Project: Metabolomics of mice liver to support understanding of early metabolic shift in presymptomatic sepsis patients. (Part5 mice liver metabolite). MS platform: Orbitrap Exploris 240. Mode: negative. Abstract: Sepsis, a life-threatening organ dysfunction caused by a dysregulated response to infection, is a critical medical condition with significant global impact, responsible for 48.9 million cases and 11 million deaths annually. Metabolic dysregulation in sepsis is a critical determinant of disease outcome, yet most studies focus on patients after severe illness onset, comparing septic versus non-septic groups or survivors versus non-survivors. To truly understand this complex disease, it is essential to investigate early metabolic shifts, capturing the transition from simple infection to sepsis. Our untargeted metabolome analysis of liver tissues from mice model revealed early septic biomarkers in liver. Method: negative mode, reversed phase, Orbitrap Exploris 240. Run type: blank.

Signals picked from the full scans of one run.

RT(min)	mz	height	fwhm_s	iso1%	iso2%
0.04	253.919	5.9e4	9	-	-
0.05	349.829	1.1e5	7	-	-
0.05	351.827	6.0e4	5	-	-
0.06	234.924	6.3e4	12	-	-
0.06	511.829	3.0e4	7	-	-
0.06	130.940	2.4e4	10	-	-
0.07	133.907	1.1e5	7	-	-
0.07	219.952	8.2e4	9	-	-
0.07	162.934	2.9e4	9	-	-
0.07	165.933	2.9e4	6	-	-
0.07	497.813	2.6e4	10	-	-
0.07	218.868	2.6e4	3	-	-
0.07	609.683	2.4e4	3	-	-
0.07	225.890	2.3e4	3	-	-
0.09	525.808	6.6e4	5	-	-
0.09	334.880	6.2e4	17	-	-
0.09	175.942	3.3e4	11	-	-
0.09	480.812	3.1e4	10	-	-
0.09	257.857	2.7e4	4	-	-
0.09	553.722	2.5e4	5	-	-
0.09	478.818	2.4e4	20	-	-
0.10	611.718	8.9e4	10	23	-
0.10	654.720	6.9e4	7	-	-
0.10	232.931	6.8e4	55	-	-
0.10	538.747	6.0e4	8	-	-
0.10	185.884	4.4e4	45	-	-
0.10	673.706	3.1e4	7	-	-
0.10	320.864	3.1e4	5	-	-
0.10	609.722	2.9e4	8	-	-
0.11	482.790	1.2e5	6	22	45
0.11	188.933	1.2e5	7	-	-
0.11	334.864	1.1e5	7	-	-
0.11	322.879	1.0e5	5	-	-
0.11	349.868	7.8e4	8	-	-
0.11	408.789	7.3e4	7	-	-
0.11	280.869	6.1e4	7	-	-
0.11	498.785	5.9e4	55	-	-
0.11	316.870	4.6e4	6	-	-
0.11	321.872	4.2e4	11	-	-
0.11	558.717	3.4e4	8	-	-
0.11	278.890	3.0e4	5	-	-
0.11	185.947	2.9e4	8	-	-
0.11	533.775	2.6e4	13	-	-
0.11	451.791	2.5e4	25	-	-
0.12	100.905	1.1e5	13	-	-
0.12	145.941	8.2e4	17	-	-
0.12	298.835	8.2e4	6	-	-
0.12	262.858	8.1e4	6	-	-
0.12	92.920	6.5e4	8	-	-
0.12	100.953	5.4e4	10	-	-
0.12	147.939	4.9e4	8	-	-
0.12	292.869	4.9e4	6	-	-
0.12	316.801	4.7e4	10	-	-
0.12	294.869	3.3e4	9	-	-
0.12	552.724	3.0e4	9	-	-
0.12	324.835	3.0e4	6	-	-
0.12	486.786	2.8e4	7	-	-
0.12	599.718	2.6e4	14	-	-
0.12	449.792	2.5e4	3	-	-
0.13	150.983	1.2e5	22	-	-
0.13	330.887	6.9e4	15	-	-
0.13	121.913	6.8e4	13	-	-
0.13	100.904	5.6e4	14	-	-
0.13	138.871	4.3e4	6	-	-
0.13	476.777	3.8e4	8	-	-
0.13	305.860	3.2e4	8	-	-
0.13	321.841	2.7e4	5	-	-
0.13	557.871	2.3e4	7	-	-
0.14	318.798	3.8e4	8	-	-
0.14	300.832	3.6e4	8	-	-
0.14	142.897	3.4e4	13	-	-
0.14	101.952	2.7e4	10	-	-
0.15	128.878	1.2e5	12	-	-
0.15	252.830	6.4e4	7	-	-
0.15	153.900	6.3e4	12	-	-
0.15	146.935	5.7e4	49	-	-
0.15	102.902	5.0e4	15	-	-
0.15	339.838	3.7e4	17	-	-
0.15	196.805	3.2e4	8	-	-
0.15	178.961	2.7e4	4	-	-
0.15	144.894	2.6e4	11	-	-
0.17	476.818	2.7e4	10	-	-
0.18	184.957	7.1e4	15	-	-
0.18	198.803	4.4e4	11	-	-
0.18	123.911	3.6e4	20	-	-
0.18	130.875	2.4e4	19	-	-
0.19	231.871	8.7e4	56	-	-
0.19	164.836	4.4e4	18	-	-
0.20	447.815	2.9e4	20	-	-
0.21	178.880	8.5e4	16	-	-
0.21	255.770	6.0e4	11	-	-
0.21	320.859	3.1e4	9	-	-
0.23	138.860	8.8e4	16	-	-
0.23	210.884	7.3e4	13	-	-
0.23	236.759	6.3e4	13	-	-
0.23	336.835	3.9e4	36	-	-
0.23	257.768	3.4e4	13	-	-
0.23	328.894	3.2e4	12	-	-
0.23	188.908	2.7e4	32	-	-
0.23	178.815	2.4e4	13	-	-
